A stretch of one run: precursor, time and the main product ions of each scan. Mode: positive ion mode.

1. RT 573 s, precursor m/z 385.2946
strong (>30%): 385.2939
medium (5-30%): 98.9900 123.0396 149.0980 163.0707 177.1625 188.9224 196.0654 207.1383 223.0615 275.1493 311.9556 343.0337 383.2736

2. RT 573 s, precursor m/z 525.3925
strong (>30%): 190.9037 522.5956 523.6025 525.3871
medium (5-30%): 150.0423 204.8583 207.0434 208.9070 243.0447 283.1458 301.1637 417.1833 434.8000 498.0022

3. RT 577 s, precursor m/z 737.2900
strong (>30%): 569.3796
medium (5-30%): 99.0815 108.0843 123.0420 166.0768 195.1438 248.1603 249.1809 256.8701 436.4021 569.3362 570.3773 571.3892 704.4990

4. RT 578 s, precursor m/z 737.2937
strong (>30%): 569.3815 570.3881
medium (5-30%): 99.0820 100.1139 289.0077 327.2673 393.0415 457.2492 571.2791 571.3979 698.2419 733.5521 734.3843 735.4837

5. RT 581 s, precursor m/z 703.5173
strong (>30%): 703.5179
medium (5-30%): 101.0760 141.0843 184.8937 190.9019 203.0420 217.1023 273.1861 328.9760 357.3346 533.2309 699.8742 701.4587 701.6138

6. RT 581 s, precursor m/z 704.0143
strong (>30%): 704.0143
medium (5-30%): 124.0863 138.0558 190.9025 233.0768 253.0935 366.2130 394.0001 662.9908 701.2770 701.6703
weak (<5%): 167.0604 301.1862 619.6968

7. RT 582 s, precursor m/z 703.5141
strong (>30%): 703.5172
medium (5-30%): 85.1029 190.9028 268.0884 327.1349 355.0675 356.1808 366.9769 397.1845 401.8824 447.0700 665.9463 701.0419 701.3469

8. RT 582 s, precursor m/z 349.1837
strong (>30%): 349.1824
medium (5-30%): 329.1894 347.1628 347.2329
weak (<5%): 223.0954 231.0613 233.1147 347.2589

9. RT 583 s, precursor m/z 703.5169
strong (>30%): 703.5166
medium (5-30%): 250.1180 253.0649 323.9946 368.9199 516.3477 640.4252 650.4396 684.2008 700.6343 701.5316
weak (<5%): 197.0445 203.0480 643.3471

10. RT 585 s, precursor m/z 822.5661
strong (>30%): 822.5667
medium (5-30%): 115.0745 117.1164 271.1218 337.2281 370.2474 512.3359 526.0345 574.3690 650.8224 686.1204 815.5613 820.5866 820.9135

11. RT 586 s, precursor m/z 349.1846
strong (>30%): 349.1837
medium (5-30%): 81.0640 281.1823 347.1823
weak (<5%): 120.0543 124.0840 189.0870 219.0646 253.0702 283.9836 308.2126 330.1429 333.3055 346.0313

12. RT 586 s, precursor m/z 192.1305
strong (>30%): 119.0476
medium (5-30%): 81.0680 121.0625 135.0635 146.9864 165.0511 190.1642

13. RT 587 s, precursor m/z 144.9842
strong (>30%): 121.9654 131.9621 144.9826
weak (<5%): 86.0618 103.9546

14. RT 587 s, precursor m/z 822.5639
strong (>30%): 822.5753
medium (5-30%): 137.0567 233.1712 253.0316 305.8721 325.2097 435.2802 559.3597 642.4520 668.1169 783.0132 817.8819 819.2923 820.6047

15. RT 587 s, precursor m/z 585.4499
strong (>30%): 585.4565
medium (5-30%): 80.9461 82.9444 157.0905 201.9812 415.2069 527.4935 558.0197 583.2856
weak (<5%): 196.1415 253.0359 259.1188 297.1255 583.5560

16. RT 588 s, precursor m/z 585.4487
strong (>30%): 585.4493
weak (<5%): 206.0921 208.9973 210.9477 227.2434 231.0656 247.8781 282.1033 285.2127 332.9403 358.9979 542.9931 558.0121 583.3666

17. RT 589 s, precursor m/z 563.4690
strong (>30%): 209.1159 237.1108 293.1716 507.4008
medium (5-30%): 89.0588 153.0535 226.0704 239.1257 310.3149 397.1691 508.4126 545.0370 561.3966 563.4719

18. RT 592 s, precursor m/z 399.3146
strong (>30%): 115.9647 148.9593 242.9038 345.9971 377.9976 379.0110 397.2920
medium (5-30%): 158.9542 212.9735 230.1017 259.9302 285.0660 293.1490 307.9507

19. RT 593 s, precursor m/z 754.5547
strong (>30%): 97.0627 101.0948 117.9597 166.1466 273.2054 330.2146 359.0601 408.2563 424.3053 429.2791 707.1957 737.5245 751.5590 752.0994

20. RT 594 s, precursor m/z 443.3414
strong (>30%): 443.3372
medium (5-30%): 137.0542 195.0981 198.0817 205.0776 248.9579 296.1226 305.1562 347.2441 378.1270 424.2606 441.2197 441.3128 441.3618

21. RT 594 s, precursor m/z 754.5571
strong (>30%): 754.5459
medium (5-30%): 117.0870 117.1059 166.0571 215.1527 245.8134 304.3142 415.9379 472.7317 525.8605 583.6649 689.0641 751.1913 753.0247

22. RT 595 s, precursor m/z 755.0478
strong (>30%): 755.0477
medium (5-30%): 108.0864 211.0941 248.1606 293.9925 331.2383 385.1669 416.8026 486.0066 497.3166 669.4705 751.8280 752.2881 752.8486

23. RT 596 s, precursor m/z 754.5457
strong (>30%): 754.5516
medium (5-30%): 102.0743 115.0762 117.0902 299.7390 317.8980 346.0553 351.2149 370.8923 527.1828 554.8873 738.5119 751.1666 751.5054

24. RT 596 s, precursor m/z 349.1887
strong (>30%): 349.1846
medium (5-30%): 347.1864
weak (<5%): 80.9502 117.9591 178.9458 181.0805 224.8614 235.9460 267.1807 271.1773 290.1024 303.1340 311.0158 347.1431

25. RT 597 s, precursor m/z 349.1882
strong (>30%): 349.1866
medium (5-30%): 347.1807
weak (<5%): 209.8745 227.0600 291.1602 308.0589 333.1960 347.2174

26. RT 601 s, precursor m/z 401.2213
strong (>30%): 399.3098
medium (5-30%): 115.9635 161.9693 201.9768 204.9957 225.1035 245.9373 254.9312 324.6539 336.9288 343.1887 352.6865 395.9445 399.1978

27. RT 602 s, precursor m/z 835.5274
strong (>30%): 173.0765
medium (5-30%): 174.0852 247.8314 305.1563 306.2036 341.1308 365.7337 371.2993 408.2623 437.2844 502.3654 831.5630 831.8992 832.5715

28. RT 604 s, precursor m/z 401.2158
strong (>30%): 352.6813 353.1836 399.3063
medium (5-30%): 167.9441 175.0370 241.9214 241.9459 262.0511 264.0433 278.0794 336.8651 353.6771 354.1784 360.1832

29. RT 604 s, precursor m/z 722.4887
strong (>30%): 663.4512 685.4360
medium (5-30%): 327.0776 383.1412 439.2022 495.2645 496.2754 551.3266 552.3323 607.3852 664.4591 665.4574 686.4406
weak (<5%): 440.2096

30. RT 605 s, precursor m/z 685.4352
strong (>30%): 685.4354
weak (<5%): 685.5892

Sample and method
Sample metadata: blank injection
